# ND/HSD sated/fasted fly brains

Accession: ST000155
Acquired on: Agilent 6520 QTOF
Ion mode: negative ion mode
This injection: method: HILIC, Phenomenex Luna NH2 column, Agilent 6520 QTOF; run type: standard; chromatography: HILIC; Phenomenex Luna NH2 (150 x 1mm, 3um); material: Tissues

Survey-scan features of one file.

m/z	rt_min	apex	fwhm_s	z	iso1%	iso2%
212.915	26.08	8.7e2	16	-	-	-
272.880	26.08	8.7e2	11	-	-	-
254.904	26.08	6.9e2	23	-	-	-
175.954	26.08	6.6e2	24	-	-	-
283.263	26.08	6.4e2	21	-	-	-
168.963	26.08	6.1e2	58	-	-	-
706.994	26.08	5.9e2	21	-	-	-
708.771	26.08	5.1e2	33	-	-	-
628.745	26.10	1.1e3	56	-	-	-
276.882	26.10	6.7e2	7	-	-	-
881.022	26.10	5.2e2	25	-	-	-
248.872	26.10	5.2e2	11	-	-	-
373.863	26.12	7.2e2	14	-	-	-
259.920	26.12	6.9e2	11	-	-	-
579.815	26.12	5.2e2	61	-	-	-
365.885	26.12	5.0e2	14	-	-	-
519.850	26.12	5.0e2	10	-	-	-
330.995	26.12	4.7e2	14	-	-	-
413.873	26.13	7.5e2	25	-	-	-
399.863	26.13	6.3e2	32	-	-	-
477.840	26.13	6.2e2	66	-	-	-
354.983	26.13	5.7e2	19	-	-	-
271.881	26.13	5.3e2	11	-	-	-
596.782	26.15	6.4e2	10	-	-	-
177.043	26.15	5.5e2	12	-	-	-
165.134	26.15	5.3e2	16	-	-	-
208.069	26.20	6.8e2	14	-	-	-
455.833	26.22	6.7e2	82	-	-	-
295.890	26.23	4.7e2	12	-	-	-
967.994	26.25	6.0e2	10	-	-	-
458.832	26.27	8.0e2	49	-	-	-
565.948	26.28	4.8e2	12	-	-	-
543.943	26.33	1.1e3	16	-	-	-
1030.012	26.33	9.4e2	57	-	-	-
656.792	26.33	9.0e2	21	-	-	-
330.848	26.33	8.9e2	32	-	-	-
630.771	26.33	5.9e2	5	-	-	-
345.013	26.33	5.5e2	14	-	-	-
577.820	26.33	4.7e2	41	-	-	-
176.047	26.35	1.1e3	8	-	-	-
